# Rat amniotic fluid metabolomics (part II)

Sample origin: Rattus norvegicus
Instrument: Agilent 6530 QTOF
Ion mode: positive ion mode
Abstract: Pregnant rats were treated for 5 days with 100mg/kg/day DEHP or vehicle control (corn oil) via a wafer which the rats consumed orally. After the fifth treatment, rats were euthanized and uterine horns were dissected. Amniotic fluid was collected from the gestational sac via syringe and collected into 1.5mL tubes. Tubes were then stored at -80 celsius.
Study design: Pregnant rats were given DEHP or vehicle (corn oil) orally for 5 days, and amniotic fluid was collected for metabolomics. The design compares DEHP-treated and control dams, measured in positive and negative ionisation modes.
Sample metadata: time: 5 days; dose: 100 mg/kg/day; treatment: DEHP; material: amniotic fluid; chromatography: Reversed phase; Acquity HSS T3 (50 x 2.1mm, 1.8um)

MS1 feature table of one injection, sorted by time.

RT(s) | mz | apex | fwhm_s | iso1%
1383 | 439.311 | 2.6e3 | 4 | -
1383 | 837.593 | 2.6e3 | 3 | -
1384 | 749.539 | 3.7e3 | 3 | -
1384 | 705.512 | 3.6e3 | 3 | -
1384 | 395.300 | 2.8e3 | 4 | -
1384 | 311.238 | 5.9e3 | 2 | 28
1384 | 661.488 | 3.7e3 | 2 | -
1384 | 617.458 | 3.6e3 | 4 | 55
1384 | 155.129 | 2.2e3 | 16 | -
1384 | 256.089 | 2.2e3 | 2 | -
1384 | 422.324 | 2.2e3 | 4 | -
1384 | 346.304 | 2.0e3 | 3 | -
1385 | 803.546 | 1.0e4 | 2 | -
1385 | 74.097 | 6.0e3 | 4 | -
1385 | 386.251 | 5.5e3 | 3 | -
1385 | 256.145 | 5.2e3 | 4 | -
1385 | 464.370 | 4.2e3 | 4 | -
1385 | 573.435 | 3.8e3 | 3 | -
1385 | 199.125 | 3.6e3 | 4 | 35
1385 | 529.408 | 3.3e3 | 4 | 36
1385 | 71.086 | 2.9e3 | 4 | -
1385 | 235.632 | 2.8e3 | 3 | -
1385 | 57.070 | 2.6e3 | 4 | -
1385 | 358.139 | 2.3e3 | 2 | -
1385 | 149.022 | 2.2e3 | 3 | -
1385 | 200.132 | 1.9e3 | 5 | -
1385 | 493.214 | 4.0e3 | 3 | 35
1385 | 475.247 | 3.6e3 | 3 | -
1385 | 783.576 | 1.9e3 | 3 | -
1385 | 486.379 | 1.8e3 | 2 | -
1386 | 229.945 | 2.0e3 | 12 | -
1386 | 374.751 | 1.9e3 | 2 | -
1386 | 211.935 | 1.9e3 | 9 | -
1387 | 181.112 | 7.7e3 | 3 | -
1387 | 336.289 | 5.7e3 | 4 | -
1387 | 231.089 | 5.4e3 | 3 | -
1387 | 244.089 | 4.5e3 | 3 | -
1387 | 235.169 | 4.4e3 | 3 | -
1387 | 249.186 | 3.4e3 | 2 | -
1387 | 392.161 | 3.3e3 | 11 | -
1387 | 179.731 | 2.7e3 | 3 | -
1387 | 359.764 | 2.1e3 | 3 | -
1387 | 340.235 | 2.6e3 | 4 | -
1387 | 221.150 | 2.4e3 | 7 | -
1387 | 499.388 | 2.0e3 | 3 | -
1388 | 357.234 | 2.4e3 | 5 | -
1388 | 133.970 | 1.8e3 | 8 | -
1389 | 314.236 | 7.2e3 | 2 | -
1389 | 317.244 | 3.3e3 | 3 | -
1389 | 263.236 | 3.3e3 | 2 | -
1389 | 373.243 | 3.2e3 | 4 | -
1389 | 309.745 | 2.4e3 | 2 | -
1390 | 203.143 | 6.7e3 | 5 | 28
1390 | 380.226 | 5.6e3 | 5 | -
1390 | 380.296 | 3.6e3 | 4 | -
1390 | 327.220 | 3.4e3 | 3 | -
1390 | 483.354 | 3.3e3 | 5 | -
1390 | 392.212 | 2.4e3 | 4 | -
1390 | 451.159 | 2.1e3 | 22 | -
1391 | 427.251 | 9.1e3 | 4 | 24
1391 | 691.458 | 8.8e3 | 3 | 41
1391 | 334.307 | 8.7e3 | 3 | -
1391 | 391.216 | 6.9e3 | 5 | -
1391 | 421.252 | 6.9e3 | 4 | -
1391 | 312.327 | 5.4e3 | 3 | -
1391 | 434.211 | 5.1e3 | 3 | -
1391 | 355.252 | 5.0e3 | 4 | 23
1391 | 465.370 | 4.8e3 | 5 | 36
1391 | 368.245 | 3.9e3 | 3 | -
1391 | 681.425 | 3.2e3 | 3 | -
1391 | 343.740 | 2.7e3 | 4 | 51
1391 | 392.158 | 2.7e3 | 9 | -
1391 | 411.247 | 2.6e3 | 6 | -
1391 | 935.732 | 2.6e3 | 2 | 52
1391 | 501.385 | 2.5e3 | 6 | -
1391 | 381.296 | 2.4e3 | 6 | -
1391 | 448.277 | 2.4e3 | 4 | -
1391 | 386.223 | 2.3e3 | 4 | -
1391 | 693.486 | 1.9e3 | 7 | -
1391 | 647.453 | 5.4e3 | 3 | 39
1391 | 421.257 | 5.2e3 | 5 | -
1391 | 444.257 | 4.6e3 | 4 | -
1391 | 453.333 | 4.4e3 | 20 | 36
1391 | 390.334 | 3.9e3 | 2 | -
1391 | 453.250 | 3.9e3 | 4 | -
1391 | 453.181 | 3.8e3 | 6 | -
1391 | 357.149 | 3.3e3 | 5 | -
1391 | 440.184 | 2.6e3 | 3 | -
1391 | 672.479 | 2.3e3 | 3 | 69
1391 | 398.249 | 2.2e3 | 5 | -
1391 | 391.341 | 2.2e3 | 4 | -
1391 | 442.179 | 2.0e3 | 4 | -
1392 | 211.607 | 5.0e3 | 5 | 26
1392 | 162.117 | 4.1e3 | 5 | -
1392 | 697.580 | 8.7e3 | 6 | -
1392 | 463.323 | 4.7e3 | 2 | -
1392 | 224.608 | 2.9e3 | 5 | -
1392 | 122.977 | 2.1e3 | 38 | -
1392 | 305.249 | 1.8e3 | 8 | -
1393 | 605.237 | 4.4e3 | 4 | 42
1393 | 128.979 | 2.1e3 | 4 | -
1393 | 613.265 | 9.0e3 | 4 | 46
1393 | 585.268 | 7.0e3 | 4 | 33
1393 | 667.275 | 5.5e3 | 4 | 42
1393 | 603.218 | 4.3e3 | 4 | 44
1393 | 409.328 | 3.4e3 | 5 | 32
1393 | 149.954 | 2.0e3 | 22 | -
1394 | 678.532 | 7.2e3 | 4 | 48
1394 | 607.255 | 6.6e3 | 4 | 40
1394 | 660.560 | 5.5e3 | 3 | 58
1394 | 581.241 | 4.2e3 | 3 | 48
1394 | 299.143 | 3.3e3 | 3 | -
1394 | 397.253 | 2.8e3 | 3 | -
1394 | 707.329 | 2.4e3 | 4 | -
1394 | 342.126 | 2.2e3 | 3 | -
1394 | 229.942 | 2.1e3 | 4 | -
1394 | 721.308 | 1.9e3 | 3 | -
1394 | 413.169 | 1.9e3 | 4 | -
1394 | 440.269 | 9.0e3 | 4 | -
1394 | 613.269 | 7.6e3 | 5 | 55
1394 | 376.301 | 6.0e3 | 5 | 39
1394 | 412.265 | 4.8e3 | 4 | -
1394 | 344.349 | 4.5e3 | 3 | -
1394 | 419.287 | 4.1e3 | 5 | -
1394 | 777.601 | 3.7e3 | 3 | -
1394 | 681.684 | 3.3e3 | 3 | -
1394 | 525.982 | 3.2e3 | 2 | 76
1394 | 438.268 | 2.0e3 | 4 | -
1394 | 511.294 | 1.9e3 | 4 | -
1394 | 767.572 | 1.8e3 | 2 | -
1395 | 396.259 | 1.0e4 | 4 | -
1395 | 698.658 | 6.7e3 | 2 | 34
1395 | 759.629 | 4.1e3 | 3 | -
1395 | 442.264 | 3.7e3 | 5 | -
1395 | 724.603 | 3.2e3 | 5 | -
1395 | 240.628 | 2.9e3 | 3 | -
1395 | 414.263 | 2.4e3 | 7 | -
1395 | 190.644 | 2.3e3 | 3 | -
1395 | 128.983 | 2.2e3 | 6 | -
1395 | 399.259 | 5.3e3 | 4 | -
1395 | 370.376 | 3.4e3 | 3 | -
1395 | 603.367 | 3.3e3 | 4 | -
1395 | 349.244 | 2.9e3 | 3 | -
1395 | 417.232 | 2.6e3 | 4 | -
1396 | 200.133 | 3.8e3 | 10 | 28
1396 | 425.254 | 3.7e3 | 4 | -
1396 | 365.264 | 2.8e3 | 9 | -
1396 | 407.313 | 2.3e3 | 3 | -
1396 | 304.939 | 1.9e3 | 4 | -
1397 | 161.971 | 2.4e3 | 4 | -
1397 | 383.241 | 2.5e3 | 4 | -
1397 | 337.238 | 1.9e3 | 8 | -
1398 | 708.464 | 2.2e3 | 4 | -
1398 | 579.390 | 7.8e3 | 3 | 39
1398 | 686.448 | 3.1e3 | 3 | 76
1398 | 322.280 | 2.0e3 | 2 | -
1399 | 642.422 | 7.5e3 | 3 | 69
1399 | 664.437 | 5.1e3 | 3 | 67
1399 | 158.995 | 2.8e3 | 4 | -
1399 | 673.409 | 1.9e3 | 2 | 65
1399 | 620.411 | 9.4e3 | 3 | 75
1399 | 295.194 | 3.1e3 | 9 | -
1399 | 651.396 | 2.6e3 | 3 | -
1400 | 290.238 | 1.0e4 | 3 | 38
1400 | 196.136 | 1.0e4 | 4 | -
1400 | 463.355 | 9.2e3 | 4 | 34
1400 | 220.647 | 4.7e3 | 17 | 47
1400 | 310.752 | 4.7e3 | 3 | -
1400 | 155.611 | 4.3e3 | 3 | -
1400 | 599.408 | 3.4e3 | 4 | -
1400 | 117.956 | 2.5e3 | 24 | -
1400 | 271.263 | 2.2e3 | 3 | -
1400 | 404.590 | 2.0e3 | 4 | 71
1400 | 343.199 | 4.7e3 | 5 | -
1400 | 629.384 | 3.1e3 | 4 | 63
1400 | 389.913 | 2.2e3 | 3 | 60
1401 | 607.870 | 2.4e3 | 4 | -
1401 | 551.891 | 2.1e3 | 3 | 67
1401 | 585.357 | 5.5e3 | 3 | 64
1401 | 423.256 | 3.3e3 | 12 | -
1401 | 375.243 | 2.9e3 | 2 | -
1401 | 360.561 | 2.7e3 | 4 | -
1401 | 211.933 | 2.1e3 | 11 | -
1402 | 563.344 | 6.2e3 | 3 | 67
1402 | 529.875 | 2.2e3 | 3 | 61
1402 | 997.706 | 2.1e3 | 4 | 75
1402 | 321.278 | 9.4e3 | 3 | 24
1402 | 541.331 | 6.6e3 | 3 | 55
1402 | 519.321 | 6.2e3 | 3 | 49
1402 | 205.124 | 2.9e3 | 3 | -
1402 | 395.225 | 2.8e3 | 14 | -
1402 | 507.337 | 2.7e3 | 3 | -
1402 | 507.860 | 2.5e3 | 3 | -
1402 | 443.308 | 1.9e3 | 6 | -
1402 | 485.842 | 1.8e3 | 3 | -
1403 | 909.648 | 3.0e3 | 4 | 59
1403 | 337.239 | 2.1e3 | 4 | -
1403 | 466.330 | 9.1e3 | 3 | 21
1403 | 465.372 | 7.2e3 | 3 | -
1403 | 444.307 | 6.1e3 | 3 | 54
